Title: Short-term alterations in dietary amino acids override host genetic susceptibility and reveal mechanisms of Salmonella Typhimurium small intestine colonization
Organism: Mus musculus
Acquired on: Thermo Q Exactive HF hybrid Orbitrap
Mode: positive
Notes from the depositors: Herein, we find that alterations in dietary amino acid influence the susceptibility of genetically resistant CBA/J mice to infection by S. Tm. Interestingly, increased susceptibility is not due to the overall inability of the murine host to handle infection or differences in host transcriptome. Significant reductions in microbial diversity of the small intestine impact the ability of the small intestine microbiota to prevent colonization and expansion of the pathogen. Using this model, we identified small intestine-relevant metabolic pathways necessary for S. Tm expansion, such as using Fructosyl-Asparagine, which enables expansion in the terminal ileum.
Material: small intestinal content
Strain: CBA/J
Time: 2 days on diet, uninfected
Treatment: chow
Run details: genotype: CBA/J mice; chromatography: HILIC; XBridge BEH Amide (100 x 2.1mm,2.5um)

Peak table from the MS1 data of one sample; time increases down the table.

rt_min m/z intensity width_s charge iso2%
10.89 453.2189 6.1e5 4 1 -
10.89 635.8303 4.7e5 5 2 -
10.90 437.2242 4.9e5 8 1 -
10.90 401.2506 4.4e5 4 1 -
10.91 204.1708 9.9e5 9 1 -
10.92 118.0862 7.4e5 43 - -
10.92 312.1777 4.1e5 6 1 -
10.93 74.0964 2.6e6 3 - -
10.93 146.1652 2.5e6 4 - -
10.95 146.1653 2.4e6 3 - -
10.95 394.1834 5.4e5 6 1 -
10.97 74.0964 2.2e6 1 - -
10.99 396.1977 4.2e5 16 1 -
11.00 146.1653 2.2e6 2 - -
11.01 74.0964 2.5e6 3 - -
11.01 481.2141 1.5e6 19 1 -
11.02 567.7800 1.5e6 5 2 -
11.04 399.1987 4.6e5 6 1 -
11.04 413.2132 4.8e5 8 1 -
11.04 846.3084 3.9e5 7 1 -
11.06 385.2194 1.4e6 6 1 4
11.06 568.2713 4.5e5 15 1 5
11.11 125.9863 7.9e5 13 - -
11.11 146.1653 1.7e6 1 - -
11.12 392.1663 4.5e5 4 1 -
11.14 125.9863 3.1e6 1 - -
11.14 84.9602 1.3e6 1 - -
11.14 522.2030 9.9e5 5 1 5
11.14 527.1584 8.1e5 3 1 4
11.15 143.9969 7.5e5 1 - -
11.15 185.0235 4.1e5 1 - -
11.16 146.1652 2.4e6 2 - -
11.16 214.9176 1.6e6 1 - -
11.17 168.0162 5.4e5 2 - -
11.18 146.1652 2.9e6 1 1 -
11.18 129.9810 1.1e6 2 - -
11.20 146.1652 3.0e6 6 - -
11.20 90.5262 1.0e6 3 - -
11.20 81.5211 6.5e5 6 - -
11.20 171.0077 6.5e5 8 1 -
11.20 582.8276 1.0e6 6 2 -
11.20 1008.3607 8.6e5 5 - -
11.20 474.8333 7.4e5 6 - -
11.20 344.8753 1.3e6 6 1 3
11.20 273.9545 8.9e5 6 - -
11.20 88.9529 3.9e5 7 - -
11.21 129.9810 1.4e6 2 1 -
11.21 232.9282 9.0e5 6 - -
11.21 129.9792 7.3e5 6 1 -
11.21 385.9018 1.1e6 6 - -
11.22 185.0234 1.5e6 8 - -
11.22 126.9895 1.0e6 3 1 -
11.22 296.9706 8.0e5 6 1 -
11.22 412.2301 4.3e5 7 1 -
11.22 70.0126 3.9e5 6 - -
11.22 90.5262 1.1e6 4 - -
11.22 515.1445 8.4e5 4 2 -
11.22 206.6189 3.7e5 7 2 -
11.23 126.9898 1.0e6 1 - -
11.23 74.0964 2.8e6 1 - -
11.24 97.9915 5.0e5 7 - -
11.26 243.6554 8.3e5 6 - -
11.28 486.3034 4.0e5 8 1 -
11.29 74.0964 2.5e6 4 - -
11.30 471.2185 1.6e6 11 - -
11.33 390.2346 6.8e5 8 - -
11.34 118.0862 6.7e5 2 - -
11.35 146.1653 9.8e5 6 - -
11.38 846.3083 7.8e5 7 - -
11.42 74.0964 2.3e6 2 - -
11.42 125.9862 3.3e6 1 - -
11.43 74.0964 2.5e6 6 - -
11.45 125.9863 3.1e6 3 - -
11.48 447.2562 2.0e6 7 - -
11.48 118.0862 7.0e5 5 - -
11.49 448.2597 3.8e5 8 1 -
11.50 125.9863 2.2e6 2 - -
11.52 74.0964 2.4e6 3 - -
11.54 74.0964 2.1e6 2 - -
11.55 74.0964 2.2e6 2 - -
11.55 577.6166 5.1e5 7 1 -
11.56 443.7281 1.1e6 5 2 -
11.56 577.9509 4.3e5 7 3 -
11.56 763.2476 3.9e5 10 - -
11.57 118.0862 6.9e5 4 - -
11.58 167.0129 7.0e5 6 - -
11.60 118.0862 6.8e5 1 - -
11.60 426.2032 1.2e6 5 2 -
11.60 544.2349 6.1e5 5 1 5
11.61 146.1652 4.8e5 2 - -
11.62 125.9863 1.5e6 3 - -
11.62 118.0862 7.1e5 1 - -
11.63 74.0964 2.2e6 2 - -
11.63 125.9863 1.2e6 1 - -
11.65 118.0862 6.7e5 2 - -
11.66 84.9601 5.3e5 20 - -
11.67 167.0129 5.2e5 17 - -
11.69 125.9862 1.1e6 6 - -
11.69 94.0325 4.0e5 6 - -
11.69 643.2666 1.1e6 6 1 -
11.69 851.2634 1.2e6 8 1 11
11.70 74.0964 2.5e6 2 - -
11.70 146.1652 5.5e5 7 - -
11.70 518.1715 3.8e5 5 1 -
11.70 324.6823 3.9e5 7 2 -
11.73 308.2179 2.3e6 13 1 1
11.73 118.0861 7.6e5 8 - -
11.73 162.0761 4.8e5 2 - -
11.76 74.0964 2.3e6 1 - -
11.78 125.9862 9.1e5 2 - -
11.79 74.0964 2.3e6 1 - -
11.81 125.9862 8.7e5 3 - -
11.81 118.0862 6.8e5 1 - -
11.82 74.0964 2.2e6 3 - -
11.83 515.7550 1.3e6 5 2 -
11.84 118.0862 7.1e5 2 - -
11.84 162.0761 4.5e5 2 - -
11.87 74.0964 2.0e6 1 - -
11.87 162.0761 4.4e5 1 - -
11.88 125.9862 7.6e5 2 - -
11.88 118.0862 7.0e5 6 - -
11.88 162.0761 4.5e5 3 - -
11.89 74.0964 1.9e6 2 - -
11.90 74.0964 2.1e6 2 - -
11.90 125.9862 7.2e5 2 - -
11.91 74.0964 1.9e6 2 - -
11.94 74.0964 1.9e6 1 - -
11.95 74.0964 2.2e6 2 - -
11.98 74.0964 2.0e6 1 - -
11.99 118.0862 6.4e5 1 - -
12.00 125.9863 6.3e5 4 - -
12.01 162.0762 4.4e5 4 - -
12.03 118.0862 6.8e5 3 - -
12.04 74.0964 2.1e6 2 - -
12.07 74.0964 2.2e6 3 - -
12.07 118.0862 7.0e5 3 - -
12.07 125.9863 6.4e5 2 - -
12.07 162.0761 4.5e5 2 - -
12.09 125.9863 6.0e5 2 - -
12.09 162.0761 4.6e5 2 - -
12.09 118.0862 6.9e5 2 - -
12.11 74.0964 2.1e6 1 - -
12.12 162.0761 4.5e5 3 - -
12.13 634.2746 1.3e6 6 - -
12.16 118.0862 7.3e5 3 - -
12.18 74.0964 2.2e6 3 - -
12.18 125.9862 5.8e5 6 - -
12.18 118.0862 7.2e5 2 - -
12.19 74.0964 2.1e6 2 - -
12.20 74.0964 2.1e6 2 - -
12.21 162.0762 4.6e5 3 - -
12.21 74.0964 2.0e6 1 - -
12.25 74.0964 2.1e6 4 - -
12.26 162.0762 4.5e5 2 - -
12.29 74.0964 2.0e6 2 - -
12.31 74.0964 2.0e6 1 - -
12.31 162.0762 4.6e5 2 - -
12.33 74.0964 2.0e6 1 - -
12.33 125.9863 5.3e5 3 - -
12.35 74.0964 2.1e6 2 - -
12.35 118.0862 7.2e5 2 - -
12.35 125.9862 4.9e5 3 - -
12.36 162.0761 4.6e5 4 - -
12.39 681.2935 9.8e5 5 1 7
12.40 118.0861 7.2e5 2 - -
12.40 125.9862 4.9e5 3 - -
12.40 162.0761 4.5e5 2 - -
12.44 118.0862 7.4e5 2 - -
12.45 74.0964 2.1e6 7 - -
12.45 162.0761 4.9e5 2 - -
12.47 74.0964 2.1e6 1 - -
12.47 125.9862 4.8e5 8 - -
12.48 74.0964 2.1e6 3 - -
12.53 74.0964 2.0e6 2 - -
12.53 118.0862 7.1e5 1 - -
12.54 118.0861 7.4e5 1 - -
12.54 162.0761 4.9e5 3 - -
12.55 74.0964 2.0e6 1 - -
12.59 74.0964 2.1e6 1 - -
12.60 74.0964 2.0e6 1 - -
12.61 162.0761 4.6e5 2 - -
12.62 118.0861 7.2e5 3 - -
12.63 74.0964 2.0e6 1 - -
12.64 118.0861 7.0e5 1 - -
12.65 162.0761 4.8e5 2 - -
12.68 74.0964 2.1e6 2 - -
12.68 118.0861 7.6e5 3 - -
12.73 74.0964 2.1e6 6 - -
12.74 162.0761 4.9e5 5 - -
12.75 125.9862 4.3e5 13 - -
12.79 74.0964 2.1e6 2 - -
12.79 118.0862 7.4e5 3 - -
12.82 118.0861 7.5e5 2 - -
12.84 74.0964 2.1e6 2 - -
12.84 162.0761 5.1e5 9 - -
12.86 74.0964 2.1e6 3 - -
12.89 74.0964 2.1e6 2 - -
12.91 74.0964 2.1e6 1 - -
12.92 162.0761 5.1e5 3 - -
12.93 74.0964 2.1e6 4 - -
12.93 118.0862 7.8e5 1 - -
12.96 118.0862 7.9e5 2 - -
12.96 125.9863 4.0e5 3 - -
12.96 162.0761 4.8e5 1 - -
12.97 74.0964 2.1e6 2 - -
12.99 74.0964 2.1e6 1 - -
13.00 162.0761 5.0e5 3 - -
13.01 74.0964 2.1e6 2 - -
13.05 74.0964 2.2e6 3 - -
13.06 162.0761 5.2e5 4 - -
13.06 74.0964 2.0e6 1 - -
13.09 74.0964 2.0e6 2 - -
13.09 118.0861 7.7e5 2 - -
13.11 125.9862 4.1e5 2 - -
13.11 74.0964 2.2e6 2 - -
13.11 162.0761 5.3e5 7 - -
13.12 118.0861 8.1e5 4 - -
13.17 118.0861 7.2e5 1 - -
13.17 74.0964 2.4e6 1 - -
13.17 118.0862 7.6e5 2 - -
13.18 74.0964 2.4e6 2 - -
13.19 118.0861 7.5e5 2 - -
13.21 125.9862 3.9e5 11 - -
13.21 74.0964 2.1e6 2 - -
13.22 74.0964 2.2e6 3 - -
13.22 118.0861 7.9e5 2 - -
13.23 74.0964 2.1e6 2 - -
13.28 74.0964 2.2e6 4 - -
13.28 118.0861 8.0e5 3 - -
13.29 162.0761 5.3e5 6 - -
13.32 118.0861 7.8e5 2 - -
13.34 118.0862 8.1e5 1 - -
13.34 162.0761 5.4e5 3 - -
13.35 118.0861 8.3e5 4 - -
13.37 125.9862 3.8e5 6 - -
13.38 74.0963 2.1e6 3 - -
13.39 162.0760 5.2e5 3 - -
13.42 74.0964 2.1e6 2 - -
13.42 162.0761 5.3e5 2 - -
13.42 125.9862 3.7e5 2 - -
13.44 74.0963 2.2e6 1 - -
13.45 74.0964 2.1e6 1 - -
13.45 162.0760 5.3e5 1 - -
13.46 118.0861 8.3e5 5 - -
13.47 118.0861 8.1e5 1 - -
13.48 74.0963 2.1e6 1 - -
13.50 118.0861 7.9e5 1 - -
13.51 74.0963 2.1e6 4 - -
13.58 74.0963 2.1e6 2 - -
13.60 74.0964 2.1e6 1 - -
13.60 118.0861 8.2e5 8 - -
13.65 74.0964 2.1e6 2 - -
13.66 162.0760 5.6e5 11 - -
13.68 74.0964 2.2e6 2 - -
13.69 118.0861 8.3e5 3 - -
13.70 74.0963 2.1e6 2 - -
13.71 74.0964 2.1e6 1 - -
13.72 162.0761 5.6e5 3 - -
13.73 74.0964 2.1e6 1 - -
13.74 74.0964 2.1e6 1 - -
13.74 118.0861 8.7e5 4 - -
13.75 125.9862 4.0e5 1 - -
13.75 74.0963 2.1e6 2 - -
13.77 162.0761 5.6e5 3 - -
13.78 74.0963 2.1e6 2 - -
13.79 74.0964 2.1e6 1 - -
13.79 118.0861 8.4e5 2 - -
13.83 74.0964 2.2e6 1 - -
13.85 118.0861 8.6e5 5 - -
13.88 162.0761 5.6e5 1 - -
13.89 74.0964 2.2e6 4 - -
13.90 162.0761 5.6e5 2 - -
13.90 118.0862 8.4e5 1 - -
13.92 162.0760 5.9e5 2 - -
13.93 74.0963 2.1e6 2 - -
13.94 74.0964 2.0e6 2 - -
13.98 162.0760 5.8e5 4 1 -
14.00 118.0861 8.9e5 7 - -
14.01 74.0964 2.1e6 1 - -
14.02 125.9862 3.8e5 13 - -
14.02 74.0963 2.2e6 2 - -
14.02 1012.8794 1.0e6 5 2 -
14.05 162.0760 5.7e5 1 - -
14.05 118.0861 8.9e5 4 - -
14.07 74.0964 2.2e6 1 - -
14.08 74.0963 2.2e6 2 - -
14.09 74.0963 2.1e6 1 - -
14.09 118.0862 8.8e5 2 - -
14.09 162.0761 5.8e5 2 - -
14.10 74.0964 2.2e6 4 - -
14.16 162.0760 5.6e5 2 - -
14.18 118.0861 8.8e5 3 - -
14.18 162.0760 5.9e5 1 - -
14.20 162.0761 5.9e5 2 - -
14.21 1005.8716 4.2e5 5 2 -
14.22 118.0861 8.9e5 5 - -
14.23 74.0964 2.3e6 2 - -
14.23 162.0761 5.8e5 2 - -
14.27 74.0964 2.2e6 2 - -
14.27 162.0761 5.8e5 1 - -
14.29 74.0964 2.1e6 1 - -
14.29 162.0761 5.5e5 1 - -
14.30 74.0964 2.1e6 1 - -
14.31 118.0862 8.4e5 1 - -
14.33 74.0964 2.0e6 1 - -
14.34 74.0964 2.3e6 1 - -
14.34 118.0862 8.9e5 2 - -
14.34 162.0761 5.6e5 3 - -
14.35 74.0964 2.2e6 2 - -
14.35 118.0861 8.5e5 3 - -
14.37 162.0761 5.7e5 4 - -
14.38 74.0964 2.3e6 1 - -
14.41 118.0861 8.7e5 3 - -
14.42 74.0964 2.1e6 1 - -
14.43 74.0964 2.2e6 2 - -
14.43 162.0761 5.7e5 2 - -
14.45 74.0964 2.1e6 2 - -
14.46 118.0862 8.1e5 1 - -
14.46 74.0964 2.1e6 2 - -
14.47 74.0964 2.0e6 1 - -
14.48 74.0964 2.1e6 1 - -
14.48 118.0862 8.0e5 1 - -
14.49 74.0964 2.1e6 2 - -
14.51 74.0964 2.1e6 2 - -
14.51 118.0862 8.1e5 1 - -
14.53 162.0761 5.7e5 2 - -
14.54 74.0964 2.2e6 2 1 -
14.55 74.0964 2.1e6 1 1 -
14.55 118.0861 8.6e5 3 - -
14.59 162.0761 5.5e5 4 - -
14.62 74.0964 2.1e6 2 - -
14.65 74.0964 2.7e6 1 1 -
14.65 74.0964 3.0e6 1 1 -
14.66 118.0861 8.6e5 2 - -
14.66 74.0963 2.8e6 2 1 -
14.73 74.0964 2.3e6 4 - -
14.73 162.0761 5.7e5 20 - -
14.76 74.0964 2.3e6 1 1 -
14.76 74.0964 2.2e6 1 1 -
14.80 74.0964 2.3e6 3 - -
14.80 118.0861 8.7e5 3 - -
14.80 74.0964 2.2e6 1 - -
14.83 74.0964 2.4e6 1 - -
14.84 74.0964 2.2e6 1 - -
14.87 74.0964 2.2e6 1 - -
14.89 74.0964 2.2e6 2 - -
14.90 74.0964 2.1e6 1 - -
14.92 74.0964 2.2e6 1 - -
14.92 118.0861 8.7e5 7 - -
14.92 74.0964 2.2e6 1 - -
14.93 74.0964 2.3e6 2 - -
14.96 162.0761 5.7e5 5 - -
14.98 74.0964 2.3e6 1 - -
14.98 118.0861 8.6e5 4 - -
15.03 118.0861 8.7e5 3 - -
15.04 74.0964 2.2e6 1 - -
15.04 162.0761 5.4e5 2 - -
15.06 74.0964 2.3e6 3 - -
15.08 118.0861 8.7e5 4 - -
15.10 74.0964 2.3e6 6 - -
15.15 162.0761 5.5e5 7 - -
15.15 118.0861 8.5e5 1 - -
15.18 162.0761 5.5e5 1 - -
15.19 74.0964 2.1e6 1 - -
15.20 118.0861 8.6e5 3 - -
15.20 74.0964 2.2e6 2 - -
15.22 74.0964 2.2e6 1 - -
15.22 74.0964 2.1e6 1 - -
15.23 118.0861 8.7e5 1 - -
15.23 74.0964 2.2e6 1 - -
15.24 118.0862 8.2e5 1 - -
15.24 162.0761 5.5e5 5 - -
15.25 118.0861 8.6e5 3 - -
15.26 74.0964 2.3e6 3 - -
15.29 74.0964 2.2e6 2 - -
15.30 118.0861 8.5e5 2 - -
15.32 74.0964 2.1e6 1 - -
15.32 118.0862 8.1e5 1 - -
15.38 118.0861 8.5e5 4 - -
15.39 162.0761 5.5e5 8 - -
15.42 74.0964 2.2e6 1 - -
15.43 118.0861 8.6e5 5 - -
15.44 74.0964 2.3e6 3 - -
15.47 162.0761 5.6e5 8 - -
15.48 74.0964 2.2e6 3 - -
15.51 74.0964 2.2e6 1 - -
15.52 118.0861 8.6e5 4 - -
15.54 74.0964 2.1e6 2 - -
15.56 74.0964 2.1e6 2 - -
15.57 118.0861 8.5e5 6 - -
15.57 74.0964 2.2e6 3 - -
15.61 162.0761 5.5e5 2 - -
15.62 74.0964 2.2e6 4 1 -
15.66 162.0761 5.7e5 8 - -
15.67 74.0964 2.2e6 2 - -
15.69 74.0964 2.1e6 2 - -
15.73 74.0964 2.2e6 1 - -
15.74 74.0963 2.2e6 1 1 -
15.75 74.0963 2.2e6 2 1 -
15.75 118.0861 8.6e5 5 - -
